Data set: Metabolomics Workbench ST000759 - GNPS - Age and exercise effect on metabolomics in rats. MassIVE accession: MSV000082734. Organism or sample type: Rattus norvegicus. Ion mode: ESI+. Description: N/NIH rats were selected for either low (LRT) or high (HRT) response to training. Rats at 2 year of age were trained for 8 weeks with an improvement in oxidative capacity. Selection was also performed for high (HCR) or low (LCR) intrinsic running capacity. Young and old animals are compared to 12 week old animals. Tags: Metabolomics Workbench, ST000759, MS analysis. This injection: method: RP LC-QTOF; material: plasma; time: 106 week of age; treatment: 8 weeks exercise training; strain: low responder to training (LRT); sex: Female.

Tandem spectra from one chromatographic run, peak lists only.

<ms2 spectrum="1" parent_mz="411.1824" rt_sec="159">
<mz>411.1790 133.0649 310.1784 310.2177 370.2154 198.1299 351.2118 263.9831 155.0853</mz>
<intensity>10000 9224 2465 2054 1796 1313 1311 758 291</intensity>
</ms2>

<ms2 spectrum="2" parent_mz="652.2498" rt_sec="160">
<mz>635.2910 184.0733 579.2338</mz>
<intensity>10000 944 464</intensity>
</ms2>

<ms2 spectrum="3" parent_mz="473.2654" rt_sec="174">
<mz>473.2622 413.2730 59.0616 437.2239 415.2845</mz>
<intensity>10000 2362 1428 486 316</intensity>
</ms2>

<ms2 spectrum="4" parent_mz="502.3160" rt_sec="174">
<mz>502.3230 88.1132 370.3610 442.2822 303.1455 457.3463 119.0821 153.0453 485.3663 442.0492 88.0734 493.8376</mz>
<intensity>10000 3447 1802 844 815 572 438 331 295 281 188 149</intensity>
</ms2>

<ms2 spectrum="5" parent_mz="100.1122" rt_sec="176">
<mz>55.0572 100.1146 83.0867 53.0422</mz>
<intensity>10000 9453 8784 372</intensity>
</ms2>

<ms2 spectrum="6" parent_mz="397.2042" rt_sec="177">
<mz>397.2051 119.0850 263.1249 133.0650 157.0936 380.3103 135.0791 207.1006 216.9559 199.1115 95.0468 171.1163 310.1768 129.0523 247.1295 117.0711 336.9794 83.0539</mz>
<intensity>10000 3792 1504 734 443 414 411 373 243 233 230 216 208 188 185 179 173 172</intensity>
</ms2>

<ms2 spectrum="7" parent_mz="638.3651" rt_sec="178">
<mz>638.3622 582.2523 553.2513 578.1933 526.1833 100.1129 621.3167 581.2569 578.2475 539.2568 525.1728 578.2211 539.2405 594.2596 433.1996 83.0893 509.2139 253.1194</mz>
<intensity>10000 2434 1559 1146 944 901 648 533 375 322 298 292 261 253 216 197 176 165</intensity>
</ms2>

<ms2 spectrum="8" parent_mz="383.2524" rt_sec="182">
<mz>323.2254 383.2536</mz>
<intensity>10000 3174</intensity>
</ms2>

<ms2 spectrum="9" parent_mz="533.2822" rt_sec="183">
<mz>533.2836 119.0853 120.0885 263.1294 133.0656 399.2078 134.0697 413.1903 265.1340 264.1292 413.1729 238.1655 309.1263 308.1130 121.0899 398.2112 473.3330 245.1054</mz>
<intensity>10000 2081 1249 398 352 325 298 276 276 211 191 161 153 145 144 139 138 136</intensity>
</ms2>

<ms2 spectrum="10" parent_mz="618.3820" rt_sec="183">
<mz>618.3776 88.1130 531.2742 573.3112 161.1306 559.1777 601.4101</mz>
<intensity>10000 3127 515 297 210 149 103</intensity>
</ms2>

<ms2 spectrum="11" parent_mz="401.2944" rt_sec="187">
<mz>341.0947 323.2266 312.3040 383.3347 312.2892 384.3518 311.2907 383.2842 309.2136 59.0623 247.0489 343.2021 88.1159</mz>
<intensity>10000 8923 4050 2789 2627 1942 1530 1455 871 843 779 689 582</intensity>
</ms2>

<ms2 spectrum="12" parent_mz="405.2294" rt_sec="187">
<mz>405.2299 345.2165 327.2896 342.3389 345.2318 323.2330 345.2998 327.3084 322.2112 327.2747 95.0872</mz>
<intensity>10000 1138 359 236 210 204 158 102 102 77 55</intensity>
</ms2>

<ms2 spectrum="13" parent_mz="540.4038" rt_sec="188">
<mz>540.4028 88.1129 420.2272 523.3556 444.2751 327.2054 310.2199 480.3480 420.1697 480.2026 384.2486 372.9573 327.1876 324.2366 401.0050 273.1684 371.2797 311.2964</mz>
<intensity>10000 2192 1472 1324 1074 1006 734 710 665 508 409 403 377 375 371 306 268 245</intensity>
</ms2>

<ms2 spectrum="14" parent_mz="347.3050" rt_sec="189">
<mz>329.2968 347.3075 330.0167 254.2611 98.9850 269.9633 253.2572 251.0116 255.2653 59.0683 255.2591 95.0901 57.0751 312.1783 209.9529 100.1165 96.0900 72.0881</mz>
<intensity>10000 6293 3012 1959 1466 1398 1368 1362 1177 1086 981 838 742 651 534 492 482 469</intensity>
</ms2>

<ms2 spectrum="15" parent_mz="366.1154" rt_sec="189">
<mz>279.0900 366.1116 88.1139 223.1174 348.3164 195.0809 271.9652 84.0807 100.1087 223.1084 349.2271 348.2150 282.1491 195.1233</mz>
<intensity>10000 8296 6279 3237 2157 1615 1429 1060 867 863 540 539 486 404</intensity>
</ms2>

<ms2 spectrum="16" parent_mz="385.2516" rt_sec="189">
<mz>325.2325 324.3312 324.2312 367.3327 323.2273 111.0465 323.2178 368.2463 59.0631 88.1104 298.1511 129.0540 343.2444 325.1254 324.2455</mz>
<intensity>10000 3980 1438 1312 791 721 684 656 584 571 525 475 423 411 411</intensity>
</ms2>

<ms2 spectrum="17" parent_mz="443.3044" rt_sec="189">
<mz>323.2269 383.2489 309.2113 383.2819</mz>
<intensity>10000 2252 1750 602</intensity>
</ms2>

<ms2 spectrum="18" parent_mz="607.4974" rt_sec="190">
<mz>607.4982 323.2270 341.2352</mz>
<intensity>10000 9707 291</intensity>
</ms2>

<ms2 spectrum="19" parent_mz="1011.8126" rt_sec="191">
<mz>1011.8158 667.5201 727.5408 309.2108 653.5065 635.4990</mz>
<intensity>10000 8325 1267 412 274 264</intensity>
</ms2>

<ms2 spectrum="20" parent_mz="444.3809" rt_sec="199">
<mz>444.3802 59.0633 324.2296 323.2242 427.3059 315.1823 427.3958 399.2491 88.1125 185.1140 384.2524 323.9486 185.1229 384.3097 100.1115 139.1151 199.0710 279.9681</mz>
<intensity>10000 3792 1802 1050 1027 839 718 562 496 374 245 238 232 191 184 180 177 174</intensity>
</ms2>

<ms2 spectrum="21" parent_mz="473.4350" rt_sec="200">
<mz>413.2658 88.1132 473.4315 59.0624 353.2335 301.1386</mz>
<intensity>10000 1926 1724 814 543 382</intensity>
</ms2>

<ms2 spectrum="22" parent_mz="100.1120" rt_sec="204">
<mz>55.0568 100.1140 83.0867 53.0420</mz>
<intensity>10000 8706 7539 388</intensity>
</ms2>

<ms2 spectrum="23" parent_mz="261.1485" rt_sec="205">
<mz>98.9756 159.0257 141.0430 160.0372 140.9644 141.0002 140.0050 201.0743 99.9782 201.0953 139.9925 88.1086 202.1304 158.0843</mz>
<intensity>10000 9392 5927 3899 3355 3355 3038 2186 1541 1456 1216 964 730 646</intensity>
</ms2>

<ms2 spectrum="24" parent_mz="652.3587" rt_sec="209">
<mz>652.3523 88.1127 616.1761 635.3845 368.2688 592.2798 635.5253 261.1086 590.3397</mz>
<intensity>10000 1853 161 122 98 84 82 78 67</intensity>
</ms2>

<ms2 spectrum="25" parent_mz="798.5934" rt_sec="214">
<mz>391.2843 149.0222 798.5884 279.1585 167.0337 408.3151 261.1497</mz>
<intensity>10000 1941 1578 826 772 342 337</intensity>
</ms2>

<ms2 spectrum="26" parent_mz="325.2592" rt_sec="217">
<mz>88.1134 208.1720 238.1606 223.1117 242.1847 266.1848 127.0820 283.1487 224.1034 182.1265 308.2723 224.1382 85.0437 202.9733 196.1426 84.0787 84.0864 139.0208</mz>
<intensity>10000 4058 3066 2544 2356 2162 2134 1593 1133 1022 997 850 698 539 530 521 521 446</intensity>
</ms2>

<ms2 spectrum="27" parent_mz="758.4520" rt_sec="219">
<mz>758.4479 184.0723 88.1135 698.1865 503.1075 281.0508 381.2986 657.3010 368.2134 368.2939 741.4886 740.5319</mz>
<intensity>10000 1891 947 196 135 89 83 82 61 61 58 58</intensity>
</ms2>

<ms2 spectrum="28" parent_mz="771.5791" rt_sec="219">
<mz>413.2665 771.5738 381.2987</mz>
<intensity>10000 2273 428</intensity>
</ms2>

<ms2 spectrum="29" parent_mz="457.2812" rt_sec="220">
<mz>457.2857 397.2907 323.2250 337.2438 401.2224 285.1656 173.0421 345.1643 155.0318 289.0989 415.3020 341.2382 88.1130</mz>
<intensity>10000 9004 7598 4062 2361 1293 980 884 667 453 411 296 272</intensity>
</ms2>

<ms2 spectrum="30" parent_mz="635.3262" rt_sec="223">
<mz>635.3287 579.2651 523.2029 467.1395 219.1740 361.0987 163.1119 279.1158 271.2054 223.0517 335.1754 411.0790 241.1965 305.0345 417.1591 519.1146 594.1476</mz>
<intensity>10000 2173 1609 724 454 251 224 201 153 140 103 103 94 84 75 70 68</intensity>
</ms2>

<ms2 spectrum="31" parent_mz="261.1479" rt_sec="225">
<mz>98.9776 141.0368 159.0328 160.0377 201.0604 140.0010 201.0208 99.9790 88.1150 244.0883 112.9193 160.0045 140.9637 244.1423 200.8934 102.1289 200.9704 141.0073</mz>
<intensity>10000 6501 3837 3592 2875 2399 2300 2230 1903 1901 1724 1539 1445 1268 1149 820 575 482</intensity>
</ms2>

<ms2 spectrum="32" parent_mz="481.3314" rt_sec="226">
<mz>327.2881 481.3250 88.1125 421.2702 89.1175</mz>
<intensity>10000 2020 617 571 351</intensity>
</ms2>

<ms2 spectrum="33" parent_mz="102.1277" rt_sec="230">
<mz>102.1295 60.0472 60.0838 58.0668 74.0996</mz>
<intensity>10000 4875 3284 223 147</intensity>
</ms2>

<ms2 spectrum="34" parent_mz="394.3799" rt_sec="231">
<mz>59.0622 394.3779 151.0276 150.0255 149.0248 152.0295 377.3248 169.0380 195.1215 168.0364 281.1614 349.3436 334.3051 167.0326 88.1095 170.0377 311.1321 282.1718</mz>
<intensity>10000 8901 7061 5894 3848 2700 1642 1059 942 829 690 491 464 441 411 411 402 382</intensity>
</ms2>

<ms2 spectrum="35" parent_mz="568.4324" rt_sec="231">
<mz>568.4404 88.1136 184.0743 508.2340 533.4448 533.4688 456.1420 413.2538 551.4472 551.4738 515.4500 178.1157 177.1475 551.3427 508.3368 125.0061 74.0966</mz>
<intensity>10000 2389 725 626 499 451 264 251 241 241 210 165 164 145 139 138 97</intensity>
</ms2>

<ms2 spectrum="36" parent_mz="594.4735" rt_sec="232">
<mz>594.4736 559.4513 100.1121 499.0887 413.2744 473.2682 577.4834 534.3353 507.2776 184.0732 577.3670 487.0617 397.3864 541.4435 534.2978 477.4002 414.2621 149.0315</mz>
<intensity>10000 1104 836 651 474 444 421 404 328 290 280 257 233 204 202 191 178 142</intensity>
</ms2>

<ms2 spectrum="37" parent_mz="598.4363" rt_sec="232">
<mz>405.3734 598.4335 545.3896 581.3960 581.2697 429.3638 447.3877 563.4108 581.4639 545.4801</mz>
<intensity>10000 4751 1609 1324 818 673 538 403 361 350</intensity>
</ms2>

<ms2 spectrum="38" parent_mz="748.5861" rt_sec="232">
<mz>413.2662 748.5827 358.3073 184.0717 731.4584</mz>
<intensity>10000 2419 1124 304 303</intensity>
</ms2>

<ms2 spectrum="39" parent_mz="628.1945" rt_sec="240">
<mz>371.0992 355.0711 628.1970 267.0029 429.0856 281.0520 341.0146 297.0898 611.2844 445.1316 611.1689 207.0331 593.2008 568.3530 223.0633 568.2739 149.0469 611.4191</mz>
<intensity>10000 7930 6460 3213 2751 2313 2054 1367 1279 1165 1151 1067 1050 987 940 617 442 426</intensity>
</ms2>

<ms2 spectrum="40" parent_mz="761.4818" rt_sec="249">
<mz>761.4887 219.1746 744.4633 179.1071 184.0736 632.3416 688.4053</mz>
<intensity>10000 5850 854 307 287 191 184</intensity>
</ms2>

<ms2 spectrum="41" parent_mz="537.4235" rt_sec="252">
<mz>417.2866 433.3007 59.0617 504.1060 252.9567 282.0500 433.2841 435.3120 433.2560 391.2350 281.0557 147.1592 477.2036 375.2796 365.0765 147.0543 501.4443 479.3663</mz>
<intensity>10000 5554 3313 2789 2732 2577 2281 2134 2129 2024 1961 1419 1278 1274 1117 1064 982 960</intensity>
</ms2>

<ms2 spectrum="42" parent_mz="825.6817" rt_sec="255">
<mz>541.3945 825.6729 808.6491 233.1728 175.1327 291.2157 117.0902</mz>
<intensity>10000 9531 3582 668 618 508 445</intensity>
</ms2>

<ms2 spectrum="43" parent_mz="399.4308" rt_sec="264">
<mz>88.1128 339.3459 399.4326 299.1623 199.0722 312.1933 338.3421 381.3262 256.9737 382.3772 312.3219 279.0599 350.3237 101.0960</mz>
<intensity>10000 4983 4016 1980 1926 659 640 596 584 497 405 382 333 332</intensity>
</ms2>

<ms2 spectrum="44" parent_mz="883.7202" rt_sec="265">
<mz>599.4365 883.7205 866.6931 233.1744 175.1322 291.2175 349.2585 117.0908</mz>
<intensity>10000 8657 3325 618 608 410 347 331</intensity>
</ms2>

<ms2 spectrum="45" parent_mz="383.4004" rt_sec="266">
<mz>383.3989 338.3394 321.3149 325.2863 81.0714 88.1129 157.0984 135.1203 247.2432 123.1183 323.1670 323.3218 177.1665 239.1794 296.1641 119.0908 103.1299</mz>
<intensity>10000 1030 292 203 161 138 132 131 118 97 90 90 83 77 65 55 51</intensity>
</ms2>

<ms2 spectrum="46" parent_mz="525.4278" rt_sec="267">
<mz>376.2914 184.0741 405.2274 437.3152 508.3024 467.2757 391.2127 508.3135 507.3466 360.3308 185.0778 104.1126 59.0631</mz>
<intensity>10000 6491 5559 4620 4151 3183 2912 2491 2488 2096 1753 1502 1253</intensity>
</ms2>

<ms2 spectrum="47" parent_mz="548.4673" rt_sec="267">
<mz>513.3352 531.2960 88.1118 461.3646 443.3601 273.1732 401.2132 313.2426 488.2530 467.3734 360.3278 507.3093 263.1288 531.3564 531.4036 489.2390 489.2827 313.2335</mz>
<intensity>10000 5710 5663 5047 4678 4620 4196 2978 2947 2882 2773 2718 2575 2196 2196 2108 1685 1574</intensity>
</ms2>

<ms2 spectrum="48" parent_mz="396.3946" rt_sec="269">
<mz>59.0629 396.3949 338.3423</mz>
<intensity>10000 6533 1024</intensity>
</ms2>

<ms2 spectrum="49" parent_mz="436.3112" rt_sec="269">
<mz>376.2885 391.2838 149.0224 167.0342 374.2789 279.1593 338.2459 418.3391 261.1490 324.2239 352.2576 419.3201</mz>
<intensity>10000 5689 4484 1001 905 874 490 488 425 386 348 317</intensity>
</ms2>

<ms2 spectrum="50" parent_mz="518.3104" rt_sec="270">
<mz>360.3250 458.2872 180.9784 474.2602 416.2866 459.2565 100.1112</mz>
<intensity>10000 2875 1897 876 821 549 476</intensity>
</ms2>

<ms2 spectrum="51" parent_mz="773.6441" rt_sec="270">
<mz>436.3112 773.6422 376.2910 436.4034</mz>
<intensity>10000 6362 988 361</intensity>
</ms2>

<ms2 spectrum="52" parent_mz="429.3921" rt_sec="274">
<mz>411.3870 109.1015 393.3737 429.3942 127.1117 249.0598 267.2657 410.0804 67.0541 180.9991 165.0922 412.3873 179.9963 88.1138 164.9872 166.9774</mz>
<intensity>10000 6908 5313 1956 1574 693 624 583 479 438 429 421 397 380 370 317</intensity>
</ms2>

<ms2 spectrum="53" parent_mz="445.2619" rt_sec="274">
<mz>427.2529 178.9992 247.0656 164.9845 428.3777 167.0694 341.0157 296.9957</mz>
<intensity>10000 1566 991 958 606 553 499 310</intensity>
</ms2>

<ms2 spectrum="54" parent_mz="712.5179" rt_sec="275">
<mz>712.5139 88.1122 621.3156 694.3691 89.1172 625.4034 322.1706 654.4039 643.3009</mz>
<intensity>10000 1246 161 161 110 91 79 59 52</intensity>
</ms2>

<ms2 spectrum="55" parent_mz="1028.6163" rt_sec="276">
<mz>621.3112 638.3375 1028.6157 565.2455 509.1860</mz>
<intensity>10000 3833 1638 825 412</intensity>
</ms2>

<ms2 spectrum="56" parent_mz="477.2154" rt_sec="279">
<mz>417.1592 335.1774 361.0951 279.1150 271.2051 223.0503 305.0332 215.1437 477.2168 243.1740 159.0794</mz>
<intensity>10000 4897 3489 2537 1545 1368 1294 988 629 367 315</intensity>
</ms2>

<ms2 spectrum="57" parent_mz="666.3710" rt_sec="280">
<mz>621.3102 666.3674 509.1850 565.2453</mz>
<intensity>10000 9224 1176 890</intensity>
</ms2>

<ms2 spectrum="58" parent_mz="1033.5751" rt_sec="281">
<mz>1033.5702 643.2917 413.2662</mz>
<intensity>10000 7300 3813</intensity>
</ms2>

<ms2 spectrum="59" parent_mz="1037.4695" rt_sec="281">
<mz>621.3094 1037.4647 417.1546 565.2426 399.2480 509.1843 335.1828 415.2747 413.2673 643.2863</mz>
<intensity>10000 6035 2275 1650 508 499 425 315 314 308</intensity>
</ms2>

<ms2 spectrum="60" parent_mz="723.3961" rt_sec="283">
<mz>622.3134 102.1282 621.3092 103.1311 510.1864 566.2524 509.1830</mz>
<intensity>10000 8592 2125 1814 593 508 326</intensity>
</ms2>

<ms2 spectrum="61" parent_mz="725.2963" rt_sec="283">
<mz>643.2911 725.2917 624.3179 102.1279 684.2322 623.3160 103.1315 622.3094</mz>
<intensity>10000 4834 1152 1077 930 523 500 353</intensity>
</ms2>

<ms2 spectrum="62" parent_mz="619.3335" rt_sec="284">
<mz>431.1421 565.2435 602.4735 509.1770 560.1673</mz>
<intensity>10000 9607 4579 3156 2207</intensity>
</ms2>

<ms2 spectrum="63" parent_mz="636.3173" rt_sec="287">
<mz>619.2961 337.1566 430.3761 429.3702 621.3272 621.2897 563.2308 507.1688 589.2989 522.9554 281.0938 429.3891</mz>
<intensity>10000 1761 1572 493 442 412 402 363 342 323 318 317</intensity>
</ms2>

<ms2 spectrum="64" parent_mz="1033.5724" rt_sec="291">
<mz>1033.5693 643.2932 413.2667</mz>
<intensity>10000 6255 5117</intensity>
</ms2>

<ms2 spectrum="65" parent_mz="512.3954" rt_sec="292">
<mz>512.4014 435.3474 407.3528 495.3705 375.3278 391.3561 449.3649 327.2029 417.3376 421.3674 379.3598 125.0600 373.3457 389.3430 335.3310 477.3598 399.3268 133.0845</mz>
<intensity>10000 5435 3706 1927 1896 1785 1678 1356 1340 795 737 729 696 695 629 439 398 287</intensity>
</ms2>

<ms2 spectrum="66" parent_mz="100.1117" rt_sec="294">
<mz>55.0570 100.1146 83.0868 53.0398</mz>
<intensity>10000 7617 7002 373</intensity>
</ms2>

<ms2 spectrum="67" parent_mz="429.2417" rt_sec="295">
<mz>429.2403 165.0920 88.1180 368.9377 219.1302 341.0145 187.1582 295.1995</mz>
<intensity>10000 631 258 166 128 120 89 74</intensity>
</ms2>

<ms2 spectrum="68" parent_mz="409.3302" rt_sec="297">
<mz>149.0227 392.2876 409.3311 150.0255 280.1647 167.0329 168.0378 151.0719 165.0915 57.0733 262.1524 279.1918 265.1831 251.1629 71.0865 279.1614 177.0909 179.1085</mz>
<intensity>10000 7886 5728 4805 1120 1025 800 644 550 521 485 457 443 441 435 429 407 397</intensity>
</ms2>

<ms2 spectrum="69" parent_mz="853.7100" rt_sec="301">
<mz>541.3947 853.7106 836.6865 576.5135 175.1325 233.1738 575.5069 836.5375 291.2177 349.2614 117.0900</mz>
<intensity>10000 7856 3298 2524 822 573 522 482 480 311 311</intensity>
</ms2>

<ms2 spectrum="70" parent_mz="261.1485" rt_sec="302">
<mz>98.9764 159.0312 140.0031 140.9993 141.0373 226.1390 191.0978 141.0488 226.1847 200.9669 201.0770 178.0651 160.0002 160.0341 145.0980 140.9574 141.0070 118.9433</mz>
<intensity>10000 6066 3592 2404 2404 2284 2099 1804 1523 1435 1435 1351 1280 1280 1220 1202 1202 552</intensity>
</ms2>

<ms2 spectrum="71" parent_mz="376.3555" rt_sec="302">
<mz>376.3550 341.3076 359.3116 88.1134 359.3260 267.2631 256.9608 255.9611 341.2014 161.0920 341.2757 137.0999 131.0905</mz>
<intensity>10000 1242 1018 848 708 326 319 319 276 190 184 117 114</intensity>
</ms2>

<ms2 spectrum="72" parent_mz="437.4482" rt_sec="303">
<mz>392.2874 149.0229 88.1124 437.4480 150.0255 420.3208 377.3040 391.2891 168.0402 350.3372 280.1615 261.1506 167.0353 377.3492 256.9635 317.0276 114.1499 113.1283</mz>
<intensity>10000 7782 6369 5271 3024 2730 1641 1496 968 851 816 810 786 694 521 463 417 415</intensity>
</ms2>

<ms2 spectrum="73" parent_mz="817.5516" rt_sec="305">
<mz>817.5483 688.3953 744.4592 219.1744 632.3344 800.5231 470.2285 526.2892 576.2703 163.1112 179.1061 582.3528 364.1871 346.1774</mz>
<intensity>10000 4563 1902 1671 1390 1335 956 751 689 517 440 353 303 146</intensity>
</ms2>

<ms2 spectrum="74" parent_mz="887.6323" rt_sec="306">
<mz>603.4106 870.6691 491.2897 88.1129</mz>
<intensity>10000 6210 441 412</intensity>
</ms2>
